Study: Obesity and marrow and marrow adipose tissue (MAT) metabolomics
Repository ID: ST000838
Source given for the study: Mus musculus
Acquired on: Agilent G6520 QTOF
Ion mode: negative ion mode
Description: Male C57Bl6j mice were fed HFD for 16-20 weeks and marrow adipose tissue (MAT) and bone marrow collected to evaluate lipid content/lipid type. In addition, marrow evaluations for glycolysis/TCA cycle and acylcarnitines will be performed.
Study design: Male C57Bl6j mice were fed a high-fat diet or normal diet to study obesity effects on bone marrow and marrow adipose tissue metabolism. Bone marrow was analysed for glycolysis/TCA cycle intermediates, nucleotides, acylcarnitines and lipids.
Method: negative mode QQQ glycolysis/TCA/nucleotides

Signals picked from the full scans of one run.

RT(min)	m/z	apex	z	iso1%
0.21	173.0	3.0e3	-	-
0.29	173.0	2.7e3	-	-
0.42	281.2	1.4e3	-	-
0.46	173.0	3.0e3	-	-
0.59	175.0	3.9e3	-	-
0.66	173.0	2.8e3	-	-
0.67	585.3	1.3e3	1	34
0.69	281.2	1.2e3	-	-
0.75	281.2	1.2e3	-	-
0.77	175.0	4.0e3	-	-
0.84	173.0	2.5e3	-	-
0.85	249.1	1.0e3	-	-
0.92	175.0	4.1e3	-	-
0.99	173.0	3.0e3	-	-
1.00	175.0	4.0e3	-	-
1.05	173.0	2.5e3	-	-
1.17	250.0	1.5e3	-	-
1.20	175.0	4.0e3	-	-
1.20	173.0	2.6e3	-	-
1.29	175.0	4.2e3	-	-
1.32	173.0	2.3e3	-	-
1.37	281.2	1.4e3	1	32
1.48	281.2	1.3e3	-	-
1.55	175.0	3.6e3	-	-
1.58	339.0	1.2e3	-	-
1.62	327.0	2.0e3	1	20
1.62	331.1	1.2e3	-	-
1.63	325.0	4.3e3	1	24
1.63	345.1	2.4e3	1	24
1.63	339.0	2.0e3	1	24
1.65	175.0	5.5e3	-	-
1.65	488.3	1.6e3	-	-
1.65	486.2	1.6e3	-	-
1.65	336.9	1.3e3	1	37
1.65	502.3	1.0e3	-	-
1.67	173.0	5.6e3	1	11
1.67	249.0	3.8e3	1	12
1.67	274.1	2.1e3	1	27
1.67	310.9	1.5e3	-	-
1.67	388.1	1.2e3	-	-
1.67	164.8	1.1e3	-	-
1.68	154.9	2.1e3	-	-
1.68	470.3	1.9e3	-	-
1.68	444.2	1.1e3	-	-
1.68	530.3	1.1e3	-	-
1.70	487.3	4.4e3	-	-
1.70	472.2	1.2e3	-	-
1.72	162.8	3.2e3	-	-
1.72	134.9	3.0e3	1	13
1.72	489.3	2.7e3	-	-
1.72	529.2	1.8e3	-	-
1.72	641.3	1.5e3	1	35
1.72	136.9	1.4e3	-	-
1.72	553.3	1.3e3	-	-
1.72	597.3	1.2e3	-	-
1.72	699.3	1.2e3	1	47
1.72	671.3	1.1e3	1	42
1.72	491.3	1.1e3	1	42
1.73	461.3	3.0e3	-	-
1.73	583.3	1.6e3	-	-
1.73	439.2	1.5e3	-	-
1.73	199.8	1.2e3	-	-
1.73	423.2	1.1e3	-	-
1.73	627.3	1.1e3	1	45
1.75	281.2	1.5e3	-	-
1.77	197.8	2.5e3	-	-
1.77	195.8	2.0e3	-	-
1.80	525.2	1.3e3	-	-
1.80	643.3	1.1e3	1	43
1.80	433.3	1.1e3	-	-
1.80	523.3	1.0e3	-	-
1.82	539.2	1.8e3	-	-
1.82	497.2	1.6e3	-	-
1.82	555.3	1.5e3	-	-
1.82	731.3	1.1e3	-	-
1.83	601.3	2.0e3	1	32
1.83	425.2	2.0e3	-	-
1.83	527.2	1.9e3	1	38
1.83	493.2	1.8e3	-	-
1.83	447.2	1.7e3	1	26
1.83	471.2	1.6e3	-	-
1.83	585.3	1.6e3	1	48
1.83	657.3	1.5e3	1	40
1.83	599.3	1.4e3	1	37
1.83	511.2	1.3e3	-	-
1.83	467.2	1.2e3	-	-
1.83	659.3	1.2e3	-	-
1.83	495.2	1.2e3	-	-
1.83	639.3	1.2e3	1	44
1.83	433.2	1.1e3	-	-
1.83	509.2	1.1e3	1	33
1.83	155.1	1.1e3	-	-
1.83	697.3	1.0e3	-	-
1.85	483.2	2.1e3	-	-
1.85	513.2	1.5e3	1	32
1.85	655.3	1.3e3	-	-
1.85	581.3	1.2e3	-	-
1.85	571.3	1.1e3	-	-
1.87	281.2	2.4e3	1	30
1.87	453.2	1.2e3	1	39
